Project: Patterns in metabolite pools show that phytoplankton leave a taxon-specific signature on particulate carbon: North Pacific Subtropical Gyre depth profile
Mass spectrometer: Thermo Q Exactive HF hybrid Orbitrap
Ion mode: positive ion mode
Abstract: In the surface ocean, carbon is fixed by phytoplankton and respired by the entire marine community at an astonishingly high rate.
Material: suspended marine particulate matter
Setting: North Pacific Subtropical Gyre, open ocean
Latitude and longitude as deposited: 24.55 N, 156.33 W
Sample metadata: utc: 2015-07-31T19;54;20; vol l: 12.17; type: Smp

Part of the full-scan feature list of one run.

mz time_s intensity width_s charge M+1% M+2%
227.983 370 8.3e4 2 - - -
95.044 370 8.3e4 1 - - -
117.960 370 7.6e4 1 - - -
111.520 370 6.9e4 2 - - -
146.980 370 6.5e4 1 - - -
141.959 370 6.5e4 2 - - -
153.011 370 6.0e4 2 - - -
198.017 370 5.9e4 1 - - -
185.024 370 5.4e4 1 - - -
197.993 370 4.7e4 3 - - -
169.998 370 4.6e4 2 - - -
625.308 370 4.2e4 9 - - -
240.139 370 4.0e4 62 - - -
260.001 370 3.9e4 1 - - -
605.366 370 3.5e4 2 - - -
99.014 370 3.3e4 8 - - -
144.138 372 6.6e4 4 - - -
397.147 373 5.7e4 2 - - -
236.165 373 7.0e4 4 1 15 -
625.801 373 4.0e4 3 2 83 -
501.195 373 2.9e4 4 - - -
508.276 373 5.6e4 10 1 22 -
675.305 375 2.9e5 2 2 61 -
788.431 375 4.0e4 4 1 43 -
394.719 375 3.7e4 4 - - -
183.989 376 4.5e4 8 - - -
588.410 377 2.5e5 2 1 36 7
572.437 377 2.4e5 2 1 30 -
611.486 377 1.4e5 2 1 32 -
339.663 377 1.1e5 2 2 29 -
302.691 377 3.9e4 2 - - -
600.303 377 3.2e4 3 - - -
195.123 377 1.2e5 8 - - -
218.157 377 6.4e4 62 - - -
181.102 377 5.4e4 3 - - -
167.994 377 4.4e4 3 - - -
693.870 377 3.1e4 3 2 74 -
216.096 378 4.3e4 18 - - -
361.197 378 4.2e4 3 - - -
360.191 379 3.3e4 3 - - -
178.099 379 3.0e4 3 - - -
111.021 380 2.0e5 2 - - -
697.318 380 4.9e4 3 2 78 -
216.096 381 4.4e4 13 - - -
601.284 381 3.6e4 9 - - -
703.318 381 3.3e4 21 - - -
579.302 381 3.0e4 9 - - -
111.021 381 2.1e5 3 - - -
198.149 381 1.2e5 3 1 12 -
624.360 381 1.2e5 8 1 32 -
296.141 381 1.1e5 3 1 19 -
652.318 381 4.9e4 3 2 73 -
563.271 382 3.5e4 12 1 43 -
545.260 382 4.6e4 11 1 26 -
596.329 382 3.3e4 8 1 37 -
330.685 383 1.2e5 3 2 35 -
561.291 383 6.4e4 9 1 31 -
608.329 383 3.5e4 10 - - -
536.307 383 6.4e4 8 1 29 -
721.329 383 3.4e4 18 - - -
473.239 383 3.1e4 9 - - -
622.344 383 8.1e4 8 1 35 -
559.276 383 6.1e4 8 1 28 -
199.988 384 3.6e5 6 - - -
592.629 385 3.0e4 3 3 87 -
216.160 386 3.1e5 3 1 12 -
170.118 386 6.5e4 4 - - -
238.142 386 4.9e4 3 - - -
127.039 387 3.4e5 2 - - -
141.047 387 1.7e5 2 - - -
505.770 387 1.4e5 2 2 52 -
195.123 387 7.9e4 10 - - -
130.087 387 7.4e4 2 - - -
111.044 387 6.9e4 2 - - -
96.045 387 6.9e4 2 - - -
110.061 387 6.5e4 2 - - -
99.045 387 4.6e4 2 - - -
288.217 387 2.9e4 3 - - -
111.021 387 2.3e5 9 - - -
201.150 388 6.2e4 61 - - -
405.807 388 3.8e4 2 2 48 -
418.537 388 3.2e4 3 3 90 -
419.680 389 6.8e4 2 2 45 -
749.360 389 3.3e4 9 - - -
263.082 389 9.5e4 3 1 19 -
195.123 389 6.0e4 2 - - -
701.300 390 3.1e4 11 - - -
800.429 391 5.0e4 8 - - -
209.201 391 4.0e4 48 - - -
216.095 391 3.8e4 21 - - -
569.281 391 4.1e5 2 1 25 5
304.117 391 5.5e4 2 2 29 -
737.360 391 4.6e4 8 - - -
661.307 391 3.8e4 10 1 35 -
755.371 391 3.2e4 7 1 41 -
291.217 391 3.1e4 5 - - -
777.353 391 2.9e4 7 - - -
614.339 392 1.6e5 2 1 27 -
111.021 393 2.3e5 5 - - -
679.318 393 3.2e4 10 - - -
363.181 393 2.9e4 3 - - -
183.989 393 3.1e4 14 - - -
726.428 394 1.3e5 3 2 74 -
219.143 396 3.1e4 3 - - -
156.991 396 9.5e4 3 - - -
195.123 398 7.7e4 8 - - -
183.989 399 3.1e4 4 - - -
111.021 399 2.3e5 2 - - -
343.212 399 9.2e4 3 1 16 -
556.297 400 9.8e4 3 1 26 -
561.252 400 7.3e4 3 1 28 -
200.165 400 4.7e4 7 - - -
701.494 401 1.5e5 2 1 43 10
685.521 401 1.3e5 2 1 48 -
724.570 401 1.2e5 2 1 43 -
359.233 401 1.2e5 2 2 38 -
156.991 401 1.1e5 16 - - -
216.096 401 4.4e4 19 - - -
199.988 401 3.5e5 7 - - -
205.086 401 5.5e4 4 - - -
111.021 402 2.3e5 8 - - -
195.123 402 8.1e4 4 - - -
175.169 402 6.2e4 3 - - -
157.159 402 4.7e4 3 - - -
754.423 403 5.0e4 9 - - -
691.355 403 3.3e4 10 1 44 -
288.217 403 3.1e5 3 1 17 -
195.123 403 7.5e4 2 - - -
416.265 404 6.1e4 3 1 26 -
388.233 404 4.5e4 3 - - -
307.191 404 3.9e4 3 - - -
335.185 404 3.3e4 3 - - -
353.196 404 5.8e4 3 1 20 -
752.407 404 3.5e4 10 1 33 -
199.988 405 3.4e5 4 1 3 -
318.264 405 3.4e4 5 - - -
183.989 406 3.1e4 8 - - -
171.138 406 3.3e4 6 - - -
153.128 406 3.0e4 6 - - -
693.334 407 3.1e4 12 - - -
442.338 408 6.7e4 8 1 22 -
666.371 408 4.2e4 9 1 35 -
425.311 408 4.0e4 8 - - -
447.293 408 2.9e4 8 - - -
363.181 409 5.0e4 4 1 21 -
307.118 409 3.2e5 2 1 16 -
291.159 409 5.8e4 4 1 26 -
183.989 411 3.0e4 6 - - -
294.264 411 5.5e4 5 1 18 -
327.180 411 5.2e4 3 - - -
271.188 412 2.0e5 5 1 14 -
249.206 412 1.4e5 5 1 14 -
199.988 413 3.4e5 2 - - -
111.021 413 2.2e5 6 - - -
141.047 413 8.3e4 2 - - -
216.095 413 3.7e4 12 - - -
267.157 413 3.2e4 3 - - -
302.212 413 1.4e5 3 - - -
245.186 413 1.1e5 3 1 12 -
134.090 413 8.2e4 2 - - -
135.097 413 3.6e4 2 - - -
133.084 414 7.1e4 3 - - -
301.179 414 3.0e4 2 - - -
199.988 415 3.2e5 2 - - -
342.228 415 3.5e4 3 - - -
199.988 416 3.2e5 2 - - -
156.991 416 9.3e4 3 - - -
612.308 416 3.0e4 2 - - -
318.264 416 1.4e5 2 1 17 -
261.110 417 6.4e4 4 - - -
387.144 417 2.9e4 5 - - -
245.136 417 4.0e4 4 - - -
183.989 417 2.9e4 4 - - -
111.021 418 3.2e5 11 - - -
156.991 418 1.4e5 6 - - -
814.579 418 3.0e4 2 1 39 -
792.597 418 6.5e4 2 1 47 -
415.775 418 3.2e4 3 - - -
141.984 418 3.1e4 6 - - -
199.988 418 3.3e5 2 1 5 -
127.039 419 1.8e5 2 - - -
141.047 419 1.5e5 2 1 12 -
127.050 419 1.1e5 2 - - -
111.044 419 4.4e4 3 - - -
110.060 419 3.7e4 3 - - -
126.055 419 3.6e4 2 - - -
99.014 419 3.3e4 2 - - -
216.096 420 4.6e4 13 - - -
225.044 421 5.2e4 3 - - -
363.181 421 3.7e4 4 - - -
241.104 421 1.8e5 3 1 12 33
192.138 421 8.9e4 3 1 16 -
148.106 421 6.0e4 3 - - -
147.100 421 3.6e4 3 - - -
373.128 421 4.7e4 4 - - -
238.554 421 3.6e4 3 - - -
338.091 422 1.6e5 4 - - -
342.228 422 4.3e4 3 - - -
195.138 422 3.7e4 11 - - -
213.149 422 3.7e4 4 - - -
261.110 423 1.3e5 3 1 14 -
156.991 423 1.2e5 2 - - -
163.075 424 8.1e4 4 - - -
245.136 424 6.3e4 3 1 17 -
239.128 424 4.3e4 4 - - -
141.984 424 3.4e4 4 - - -
456.275 425 2.3e5 3 1 32 5
200.201 425 7.6e4 2 - - -
243.207 425 3.4e4 3 - - -
419.207 426 5.6e4 3 1 27 -
401.196 426 3.3e4 3 - - -
130.123 426 3.0e4 4 - - -
230.175 427 3.4e4 3 - - -
407.207 427 3.8e4 4 - - -
148.106 427 4.9e4 3 - - -
223.138 427 3.1e4 3 - - -
216.095 428 4.3e4 7 - - -
316.227 429 4.4e4 3 - - -
315.158 429 3.0e4 3 - - -
156.991 430 3.8e5 2 - - -
139.988 430 3.5e5 3 - - -
303.884 430 2.9e5 2 - - -
170.469 430 2.3e5 2 - - -
158.986 430 1.5e5 3 - - -
270.910 430 1.4e5 2 - - -
275.889 430 1.3e5 2 - - -
141.984 430 9.7e4 3 - - -
166.065 430 8.2e4 4 - - -
181.015 430 8.2e4 4 - - -
266.884 430 7.8e4 2 - - -
318.264 430 7.0e4 2 1 21 -
115.964 430 6.4e4 3 - - -
113.017 430 4.8e4 3 - - -
184.986 430 4.7e4 3 - - -
215.983 430 4.5e4 3 - - -
94.546 430 4.0e4 2 - - -
490.818 430 3.7e4 2 - - -
183.989 430 3.7e4 6 - - -
198.017 430 3.6e4 3 - - -
183.010 430 3.4e4 3 - - -
99.014 430 3.2e4 6 - - -
174.957 430 3.1e4 3 - - -
111.522 431 5.4e4 4 - - -
153.033 431 3.6e4 3 - - -
453.344 431 1.9e5 3 2 50 -
91.030 431 3.4e4 52 - - -
412.291 432 3.7e4 10 - - -
275.233 433 4.5e4 2 - - -
212.165 433 2.8e5 3 1 12 -
230.175 433 1.6e5 2 1 12 -
252.157 433 4.4e4 2 - - -
184.170 433 3.3e4 3 - - -
209.060 434 3.5e4 3 - - -
181.122 434 3.5e4 5 - - -
158.154 434 4.1e5 4 1 10 -
419.207 435 6.1e4 3 1 32 -
401.196 435 6.4e4 2 1 27 -
436.233 435 3.9e4 3 - - -
290.620 435 3.8e4 3 2 38 -
373.201 435 3.7e4 3 - - -
327.196 435 3.3e4 2 - - -
169.159 436 3.5e4 4 - - -
321.170 436 3.4e4 4 - - -
287.141 437 6.6e4 4 1 18 -
141.047 437 1.1e5 2 - - -
195.123 438 9.1e4 42 - - -
156.991 439 1.3e5 5 - - -
342.264 439 1.2e5 3 1 19 -
421.222 439 8.9e4 3 1 24 -
403.212 439 7.4e4 3 1 22 -
212.201 440 3.2e4 2 - - -
315.264 440 1.2e5 3 1 19 -
156.991 442 1.1e5 3 - - -
169.159 442 3.0e4 4 - - -
187.126 442 8.8e4 17 - - -
539.286 442 8.2e4 3 1 26 -
509.886 442 6.5e4 3 2 61 -
323.185 442 5.0e4 4 1 20 -
216.094 442 4.1e4 33 - - -
91.030 442 3.8e4 22 - - -
556.312 442 2.9e4 3 - - -
216.196 443 8.2e4 3 1 18 -
561.268 443 4.8e4 4 1 36 -
584.343 443 4.2e4 3 1 34 -
164.136 443 3.3e4 16 - - -
172.153 444 4.7e4 26 - - -
344.243 444 3.1e4 3 - - -
169.141 444 3.4e4 25 - - -
274.090 444 3.2e4 11 - - -
141.983 444 3.1e4 6 - - -
223.097 444 2.9e4 3 - - -
237.185 444 4.0e4 4 - - -
167.143 445 3.8e4 3 - - -
185.154 445 3.3e4 3 - - -
216.096 445 6.1e4 30 - - -
246.243 445 3.2e4 21 - - -
500.380 446 8.7e4 5 1 31 -
483.353 446 4.4e4 5 - - -
99.014 446 3.3e4 4 - - -
112.520 446 5.5e4 1 - - -
94.546 447 1.2e5 3 - - -
340.916 447 9.0e4 3 - - -
217.980 447 8.4e4 2 - - -
170.971 447 5.6e4 2 - - -
127.967 447 5.3e4 2 - - -
505.335 447 5.2e4 4 - - -
114.964 447 3.2e4 4 - - -
266.884 447 4.3e5 1 - - -
185.115 447 4.3e5 7 1 6 -
90.507 447 4.3e5 1 - - -
155.991 447 4.2e5 1 - - -
217.979 447 4.1e5 1 - - -
141.959 447 4.1e5 1 - - -
617.696 447 4.1e5 1 - - -
287.397 447 4.0e5 1 - - -
141.007 447 3.8e5 1 - - -
467.802 447 3.8e5 1 - - -
99.513 447 3.7e5 1 - - -
196.048 447 3.6e5 5 2 21 -
112.967 447 3.5e5 1 - - -
224.012 447 3.4e5 1 - - -
535.839 447 3.3e5 2 - - -
149.956 447 3.3e5 1 - - -
124.087 447 3.3e5 1 - - -
150.103 447 3.2e5 1 - - -
541.795 447 3.1e5 1 - - -
293.855 447 3.1e5 1 - - -
101.071 447 3.0e5 1 - - -
495.797 447 3.0e5 1 - - -
176.952 447 2.9e5 1 - - -
207.018 447 2.9e5 1 - - -
143.981 447 2.8e5 1 - - -
308.861 447 2.8e5 1 - - -
227.983 447 2.7e5 2 - - -
180.990 447 2.7e5 1 - - -
164.921 447 2.7e5 1 - - -
302.886 447 2.7e5 1 - - -
110.521 447 2.7e5 1 - - -
212.986 447 2.7e5 1 - - -
117.960 447 2.6e5 1 - - -
118.087 447 2.6e5 1 - - -
504.834 447 2.6e5 1 - - -
153.011 447 2.6e5 2 - - -
262.050 447 2.6e5 2 - - -
260.001 447 2.5e5 1 - - -
111.519 447 2.5e5 1 - - -
190.983 447 2.4e5 2 - - -
171.006 447 2.4e5 1 - - -
488.823 447 2.3e5 1 - - -
100.113 447 2.2e5 7 - - -
140.996 447 2.2e5 1 - - -
169.472 447 2.2e5 1 - - -
160.984 447 2.1e5 1 - - -
219.976 447 2.1e5 1 - - -
130.967 447 2.1e5 2 - - -
143.997 447 2.1e5 1 - - -
244.024 447 2.1e5 1 - - -
262.913 447 2.1e5 1 - - -
143.011 447 2.1e5 1 - - -
147.031 447 2.0e5 1 - - -
527.850 447 2.0e5 1 - - -
269.912 447 2.0e5 1 - - -
228.008 447 2.0e5 1 - - -
97.077 447 2.0e5 1 - - -
91.505 447 2.0e5 1 - - -
186.956 447 2.0e5 2 - - -
170.961 447 2.0e5 1 - - -
362.348 447 1.9e5 1 - - -
212.446 447 1.9e5 1 - - -
195.020 447 1.8e5 1 - - -
301.888 447 1.8e5 1 - - -
110.519 447 1.7e5 1 - - -
202.997 447 1.7e5 1 - - -
102.533 447 1.7e5 2 - - -
211.988 447 1.7e5 1 - - -
244.947 447 1.7e5 2 - - -
112.518 447 1.7e5 1 - - -
185.023 447 1.6e5 1 - - -
188.564 447 1.6e5 10 - - -
143.004 447 1.6e5 1 - - -
218.975 447 1.6e5 1 - - -
344.863 447 1.6e5 1 - - -
506.833 447 1.5e5 1 - - -
304.385 447 1.5e5 1 - - -
173.957 447 1.5e5 1 - - -
128.019 447 1.5e5 1 - - -
466.817 447 1.5e5 2 - - -
155.987 447 1.4e5 1 - - -
449.791 447 1.4e5 1 - - -
294.863 447 1.4e5 1 - - -
131.974 447 1.4e5 2 - - -
260.925 447 1.4e5 1 - - -
272.942 447 1.3e5 1 - - -
131.930 447 1.3e5 1 - - -
167.982 447 1.3e5 2 - - -
97.515 447 1.3e5 1 - - -
191.577 447 1.3e5 2 - - -
169.046 447 1.3e5 1 - - -
100.510 447 1.2e5 1 - - -
286.399 447 1.2e5 1 - - -
